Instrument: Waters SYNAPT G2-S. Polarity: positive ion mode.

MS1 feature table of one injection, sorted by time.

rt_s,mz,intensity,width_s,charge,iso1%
1185,285.2887,6.0e2,34,-,-
1190,841.2786,3.2e3,221,-,-
1190,662.1520,2.2e3,130,-,-
1190,567.1609,1.4e3,114,-,-
1190,661.1107,1.2e3,129,-,-
1190,836.1821,1.2e3,155,-,-
1190,801.2045,9.6e2,50,-,-
1190,769.3077,8.7e2,62,-,-
1190,522.5939,8.1e2,176,-,-
1190,578.2154,6.7e2,50,-,-
1190,567.3254,5.9e2,55,-,-
1190,823.3735,5.8e2,21,-,-
1194,840.1578,3.2e3,184,1,47
1194,824.2698,2.4e3,109,1,46
1194,825.3011,1.9e3,126,1,55
1194,819.2322,1.2e3,141,-,-
1194,662.2223,9.3e2,67,-,-
1194,782.2379,9.3e2,43,-,-
1194,756.3035,8.8e2,59,-,-
1194,761.3186,8.6e2,50,-,-
1194,644.1403,8.0e2,158,-,-
1199,783.1435,1.4e3,164,-,-
1199,708.2600,1.4e3,114,-,-
1199,724.2853,1.0e3,84,-,-
1199,745.2291,9.0e2,63,-,-
1199,699.2076,8.0e2,129,-,-
1199,238.1801,7.6e2,29,-,-
1199,237.2317,7.1e2,251,-,-
1203,764.2728,2.3e3,76,-,-
1203,751.2198,1.3e3,81,-,-
1203,617.1262,1.1e3,200,-,-
1203,713.2266,9.9e2,46,-,-
1203,843.2903,8.1e2,34,-,-
1203,468.1710,7.9e2,167,-,-
1203,812.2719,7.1e2,38,-,-
1203,795.2948,5.3e2,24,-,-
1208,835.1713,1.7e3,42,-,-
1208,344.2974,8.4e2,339,-,-
1208,817.2402,7.9e2,72,-,-
1208,763.2223,7.9e2,50,-,-
1208,327.3814,7.9e2,109,-,-
1208,529.1091,6.9e2,38,-,-
1211,825.1352,1.5e3,155,-,-
1211,772.1843,1.4e3,188,-,-
1211,739.1581,1.1e3,84,-,-
1211,819.2203,1.1e3,45,-,-
1211,723.2649,9.5e2,24,-,-
1211,787.3172,9.0e2,172,-,-
1211,842.2707,8.4e2,62,-,-
1211,775.2001,8.2e2,46,-,-
1211,757.2412,7.6e2,59,-,-
1211,230.1497,7.3e2,46,-,-
1211,701.0674,7.0e2,46,-,-
1211,825.2569,6.5e2,55,-,-
1211,116.0706,5.9e2,55,-,-
1211,320.1557,5.4e2,50,-,-
1211,224.1278,5.0e2,24,-,-
1215,504.1090,1.4e3,29,-,-
1215,804.2212,1.2e3,33,-,-
1215,700.1803,1.1e3,26,-,-
1215,837.2310,1.0e3,34,-,-
1215,837.2544,8.1e2,24,-,-
1215,793.1464,6.7e2,37,-,-
1215,769.2448,6.6e2,96,-,-
1215,129.1018,6.5e2,50,-,-
1220,810.1420,3.6e3,22,-,-
1220,720.2505,1.8e3,41,-,-
1220,649.1159,7.7e2,29,-,-
1220,495.1912,6.9e2,50,-,-
1223,801.2031,6.8e2,24,-,-
1223,849.1159,6.6e2,72,-,-
1228,349.1844,1.5e3,45,-,-
1228,823.2809,1.4e3,50,-,-
1228,684.0901,1.2e3,230,-,-
1228,675.0423,1.1e3,192,-,-
1228,259.2819,1.1e3,201,-,-
1228,691.2323,1.0e3,50,-,-
1228,111.0916,9.4e2,310,-,-
1228,841.1494,6.3e2,37,-,-
1228,803.2119,6.3e2,34,-,-
1228,102.0911,5.2e2,54,-,-
1232,841.2889,2.0e3,43,-,-
1232,721.2450,1.6e3,92,-,-
1232,836.2220,1.2e3,43,-,-
1232,523.2976,7.7e2,71,-,-
1232,825.3128,7.7e2,45,-,-
1232,471.3223,4.1e2,38,-,-
1237,657.0714,2.6e3,347,-,-
1237,721.2574,2.5e3,172,-,-
1237,539.3442,2.5e3,276,-,-
1237,700.0640,2.0e3,150,-,-
1237,774.2068,1.4e3,96,-,-
1237,807.2874,1.1e3,33,-,-
1237,366.1583,9.6e2,146,-,-
1237,747.1627,8.7e2,46,-,-
1237,289.1408,6.6e2,79,-,-
1237,662.2102,6.6e2,21,-,-
1237,539.2717,6.5e2,62,-,-
1237,803.3276,6.3e2,24,-,-
1237,252.1705,6.2e2,50,-,-
1240,104.1072,1.3e3,46,-,-
1240,649.4201,5.9e2,51,-,-
1240,843.2811,5.9e2,29,-,-
1240,826.1396,5.3e2,41,-,-
1240,619.2927,4.6e2,46,-,-
1244,783.1785,1.1e3,33,-,-
1244,757.1882,1.0e3,88,-,-
1244,329.3160,9.0e2,72,-,-
1244,827.2238,7.8e2,58,-,-
1244,705.4084,6.5e2,38,-,-
1244,773.1772,5.9e2,113,-,-
1244,823.3660,5.2e2,53,-,-
1253,837.2417,1.2e3,17,-,-
1253,176.1275,7.3e2,63,-,-
1257,685.2283,3.3e3,84,-,-
1257,820.3485,6.1e2,29,-,-
1261,705.2504,1.2e3,24,-,-
1261,388.3908,5.8e2,24,-,-
1261,668.6135,5.4e2,29,-,-
1261,607.2835,5.0e2,29,-,-
1266,772.1888,1.0e3,46,-,-
1266,783.2004,9.4e2,34,-,-
1266,614.1695,7.8e2,26,-,-
1266,283.1744,7.7e2,167,-,-
1266,513.3641,7.4e2,67,-,-
1266,794.1666,6.4e2,45,-,-
1266,750.5559,6.2e2,26,-,-
1266,367.1557,5.6e2,88,-,-
1266,103.9556,4.7e2,50,-,-
1270,686.2322,1.5e3,88,-,-
1270,634.0999,1.2e3,34,-,-
1270,751.2432,1.1e3,29,-,-
1270,526.2117,6.8e2,84,-,-
1270,787.5945,5.7e2,21,-,-
1270,301.1762,4.9e2,38,-,-
1273,752.2342,1.1e3,251,-,-
1273,393.2085,1.0e3,281,-,-
1273,222.1697,7.2e2,101,-,-
1273,515.3456,6.6e2,33,-,-
1273,611.3450,6.3e2,46,-,-
1273,621.3907,4.7e2,29,-,-
1278,624.1649,8.1e2,100,-,-
1278,402.3558,7.7e2,113,-,-
1278,204.1529,7.6e2,50,-,-
1278,764.2615,6.7e2,67,-,-
1278,701.2112,6.1e2,38,-,-
1278,838.1983,5.2e2,41,-,-
1278,223.2162,5.1e2,43,-,-
1278,496.1651,4.6e2,33,-,-
1282,825.2981,1.0e3,67,-,-
1282,774.1854,6.9e2,46,-,-
1287,789.2203,1.1e3,38,-,-
1287,811.1458,1.0e3,67,-,-
1287,325.3294,9.2e2,96,-,-
1287,811.2772,8.3e2,29,-,-
1287,540.3465,8.2e2,150,-,-
1287,250.1903,7.0e2,45,-,-
1287,167.1539,6.7e2,184,-,-
1287,649.1145,6.4e2,29,-,-
1287,825.2550,6.2e2,33,-,-
1287,793.2640,6.2e2,38,-,-
1287,775.2026,5.7e2,26,-,-
1290,381.2495,9.4e2,248,-,-
1290,664.4535,8.1e2,83,-,-
1290,752.2250,8.0e2,50,-,-
1290,162.0548,7.5e2,67,-,-
1290,714.2237,6.6e2,50,-,-
1290,509.3571,5.3e2,34,-,-
1290,443.1328,5.1e2,54,-,-
1290,539.1857,4.1e2,41,-,-
1295,837.1964,1.2e3,84,-,-
1295,731.2021,1.0e3,46,-,-
1295,737.1556,6.6e2,33,-,-
1295,372.3289,6.1e2,129,-,-
1295,773.3214,6.0e2,43,-,-
1295,849.1176,5.5e2,41,-,-
1299,551.1900,9.4e2,33,-,-
1299,567.3260,7.2e2,50,-,-
1299,252.1695,6.8e2,41,-,-
1299,640.1905,6.7e2,33,-,-
1299,583.1760,6.4e2,59,-,-
1299,765.2760,6.4e2,88,-,-
1302,807.2944,1.2e3,155,-,-
1302,578.2166,7.1e2,54,-,-
1302,102.0915,7.0e2,105,-,-
1302,745.2320,6.7e2,38,-,-
1302,849.3770,5.3e2,59,-,-
1302,297.2167,4.8e2,26,-,-
1307,679.1223,1.2e3,54,-,-
1307,706.2454,7.0e2,46,-,-
1307,583.2983,6.8e2,205,-,-
1307,328.2075,6.6e2,108,-,-
1311,818.2184,1.5e3,29,-,-
1311,825.2684,1.0e3,59,-,-
1311,813.2710,8.8e2,88,-,-
1311,757.1221,8.4e2,205,-,-
1311,285.2896,6.5e2,234,-,-
1311,489.0521,5.6e2,45,-,-
1316,824.2620,1.2e3,41,-,-
1316,686.2339,1.2e3,167,-,-
1316,643.1737,9.5e2,96,-,-
1316,825.3092,9.2e2,54,-,-
1316,559.0893,7.3e2,59,-,-
1316,411.2850,6.2e2,41,-,-
1316,517.3450,6.1e2,45,-,-
1320,597.1723,1.0e3,33,-,-
1320,710.1213,7.4e2,29,-,-
1320,812.2725,7.2e2,67,-,-
1320,210.1567,7.1e2,76,-,-
1320,615.2191,6.3e2,108,-,-
1320,142.0351,6.2e2,46,-,-
1320,120.1019,6.0e2,76,-,-
1320,765.1711,5.6e2,33,-,-
1320,693.4463,5.6e2,38,-,-
1320,839.2079,5.2e2,41,-,-
1320,807.2503,5.1e2,50,-,-
1320,819.2434,5.0e2,34,-,-
1324,835.2412,4.4e3,50,-,-
1324,744.2268,1.4e3,109,1,67
1324,836.1802,7.9e2,96,-,-
1324,658.0753,7.8e2,45,-,-
1324,705.1738,7.1e2,71,-,-
1324,437.2343,5.4e2,21,-,-
1328,660.1235,1.7e3,41,-,-
1328,826.1415,8.0e2,55,-,-
1328,668.6146,7.2e2,54,-,-
1328,820.3503,6.1e2,41,-,-
1328,733.1343,5.8e2,33,-,-
1328,415.2508,5.6e2,24,-,-
1328,166.1592,5.5e2,43,-,-
1332,715.1781,1.4e3,67,-,-
1332,762.2019,1.3e3,38,-,-
1332,837.2119,1.0e3,38,-,-
1332,744.1961,9.5e2,17,-,-
1332,835.1917,8.6e2,34,-,-
1332,624.1657,6.7e2,97,-,-
1332,367.1545,6.6e2,29,-,-
1332,124.0867,6.1e2,121,-,-
1332,343.0155,5.4e2,55,-,-
1337,818.2264,1.9e3,64,1,50
1337,575.2654,1.5e3,29,-,-
1337,837.2272,1.2e3,79,-,-
1337,689.2001,1.2e3,67,-,-
1337,803.3359,1.0e3,38,-,-
1337,691.2363,9.1e2,172,-,-
1337,799.3277,8.7e2,59,-,-
1337,824.1848,7.5e2,33,-,-
1337,512.1002,6.4e2,88,-,-
1340,743.2087,1.5e3,72,-,-
1340,683.1946,1.2e3,109,-,-
1340,714.2232,8.1e2,131,-,-
1340,724.9888,8.1e2,76,-,-
1340,793.2554,7.8e2,38,-,-
1340,402.3560,6.5e2,54,-,-
1340,701.2171,5.2e2,46,-,-
1345,841.2884,2.5e3,38,-,-
1345,661.1126,1.5e3,81,-,-
1345,705.2521,1.1e3,46,-,-
1345,743.2822,8.7e2,38,-,-
1345,305.1844,7.1e2,64,-,-
1345,443.1308,5.7e2,33,-,-
1349,789.2137,2.1e3,46,-,-
1349,661.3724,8.6e2,46,-,-
1349,475.1486,7.9e2,45,-,-
1349,294.2053,7.9e2,105,-,-
1349,210.1839,7.5e2,196,-,-
1354,739.1544,9.7e2,134,-,-
1354,774.2084,9.3e2,46,-,-
1354,123.9407,8.9e2,188,-,-
1354,701.1749,8.3e2,159,-,-
1354,821.2288,8.2e2,21,-,-
1354,747.1704,7.7e2,79,-,-
1354,744.1820,6.5e2,33,-,-
1354,158.0122,6.3e2,79,-,-
1354,455.3117,5.8e2,84,-,-
1354,385.2907,5.7e2,43,-,-
1357,837.1946,1.6e3,24,-,-
1357,783.1359,1.5e3,46,-,-
1357,541.2566,8.1e2,55,-,-
1357,489.0538,6.8e2,29,-,-
1357,230.1510,6.6e2,81,-,-
1357,757.2379,5.2e2,46,-,-
1361,804.2241,1.1e3,167,-,-
1361,550.1528,7.7e2,83,-,-
1361,468.1734,7.4e2,59,-,-
1361,577.3655,7.2e2,117,-,-
1366,709.1256,2.0e3,67,-,-
1366,811.2662,1.5e3,122,-,-
1366,802.3414,1.4e3,184,-,-
1366,416.0357,7.6e2,26,-,-
1366,388.3914,6.9e2,43,-,-
1366,297.2161,6.6e2,114,-,-
1366,709.0118,6.2e2,84,-,-
1366,517.3469,5.8e2,21,-,-
1366,280.1909,5.2e2,64,-,-
1370,811.2774,1.6e3,51,-,-
1370,381.2520,8.1e2,46,-,-
1370,250.1912,6.6e2,43,-,-
1370,841.1456,6.6e2,29,-,-
1370,635.1742,6.3e2,29,-,-
1370,640.1877,4.9e2,33,-,-
1375,762.2146,2.7e3,176,-,-
1375,743.2925,1.4e3,79,-,-
1375,775.2006,9.5e2,51,-,-
1375,825.1506,7.6e2,17,-,-
1375,166.1586,6.9e2,24,-,-
1375,206.1175,5.5e2,54,-,-
1378,819.2282,1.4e3,24,-,-
1378,763.2572,1.2e3,34,-,-
1378,711.1868,8.6e2,33,-,-
1378,644.1408,8.5e2,50,-,-
1378,679.2374,8.2e2,54,-,-
1378,649.4196,7.9e2,42,-,-
1378,617.1270,6.5e2,93,-,-
1383,814.2148,1.7e3,33,-,-
1383,635.1092,1.2e3,126,-,-
1383,683.2040,1.0e3,105,-,-
1383,801.2089,9.2e2,126,-,-
1383,618.1038,8.4e2,55,-,-
1383,793.2548,8.2e2,24,-,-
1383,840.4033,8.0e2,34,-,-
1383,760.1536,6.1e2,43,-,-
1387,223.2161,7.8e2,33,-,-
1387,745.2220,6.7e2,26,-,-
1387,431.0855,6.3e2,138,-,-
1387,619.2975,5.8e2,21,-,-
1390,539.1520,1.0e3,62,-,-
1390,689.1936,1.0e3,100,-,-
1390,812.2688,6.8e2,42,-,-
1390,164.1279,6.7e2,112,-,-
1390,409.2797,6.3e2,84,-,-
1390,477.2956,4.8e2,34,-,-
1395,842.2678,9.0e2,55,-,-
1395,787.3212,7.6e2,29,-,-
1395,663.4609,5.9e2,38,-,-
1399,743.2342,2.0e3,50,-,-
1399,631.1449,1.1e3,147,-,-
1399,468.0757,1.1e3,134,-,-
1399,567.3265,1.1e3,46,-,-
1399,818.2165,1.0e3,45,-,-
1399,819.2317,1.0e3,93,-,-
1399,328.2088,7.8e2,33,-,-
1399,805.2176,5.8e2,74,-,-
1399,305.1857,5.5e2,55,-,-
1404,525.2042,1.3e3,42,-,-
1404,347.1818,9.0e2,238,-,-
1404,827.2254,8.1e2,51,-,-
1404,705.1775,7.3e2,33,-,-
1404,653.0531,6.2e2,29,-,-
1407,825.2971,1.1e3,76,-,-
1412,635.1019,1.6e3,38,-,-
1412,639.1765,1.3e3,43,-,-
1412,576.2639,8.7e2,176,-,-
1412,761.3229,7.2e2,133,-,-
1412,715.1841,6.8e2,29,-,-
1412,820.3512,6.3e2,24,-,-
1412,733.1338,6.1e2,88,-,-
1412,687.2408,6.0e2,42,-,-
1412,803.3443,5.0e2,38,-,-
1412,312.3617,5.0e2,38,-,-
1416,743.1798,1.7e3,59,-,-
1416,725.1462,1.2e3,88,-,-
1416,400.3573,5.5e2,54,-,-
1420,642.1961,1.3e3,33,-,-
1420,708.2621,1.1e3,201,-,-
1420,416.0344,6.1e2,55,-,-
1420,629.3109,5.5e2,38,-,-
1425,783.1509,2.1e3,24,1,43
1425,661.1087,1.6e3,88,-,-
1425,550.1512,7.1e2,38,-,-
1428,643.1784,1.2e3,88,-,-
1428,665.1761,1.2e3,46,-,-
1428,479.2739,6.7e2,59,-,-
1428,752.0053,5.7e2,50,-,-
1433,623.1712,1.5e3,42,-,-
1433,597.1686,1.3e3,72,-,-
1433,623.1521,8.2e2,38,-,-
1433,533.1399,7.4e2,55,-,-
1433,823.1886,7.2e2,38,-,-
1433,593.1609,4.9e2,34,-,-
1437,839.2466,1.0e3,26,-,-
1437,756.1253,8.0e2,147,-,-
1437,593.1781,6.3e2,38,-,-
1437,561.3713,5.4e2,55,-,-
1442,802.3404,1.2e3,66,-,-
1445,762.2008,1.4e3,43,-,-
1445,347.3068,6.9e2,88,-,-
1445,416.3706,6.1e2,92,-,-
1449,511.0949,3.3e3,38,-,-
1449,525.2055,1.5e3,29,-,-
1449,825.3054,1.1e3,50,-,-
1454,685.2312,2.2e3,59,-,-
1454,793.2547,8.3e2,46,-,-
1458,848.2496,9.5e2,38,-,-
1458,745.2258,9.3e2,54,-,-
1458,721.1412,9.0e2,38,-,-
1458,704.1423,8.1e2,46,-,-
1458,342.0166,7.7e2,59,-,-
1458,840.3987,7.3e2,26,-,-
1458,842.1562,6.7e2,43,-,-
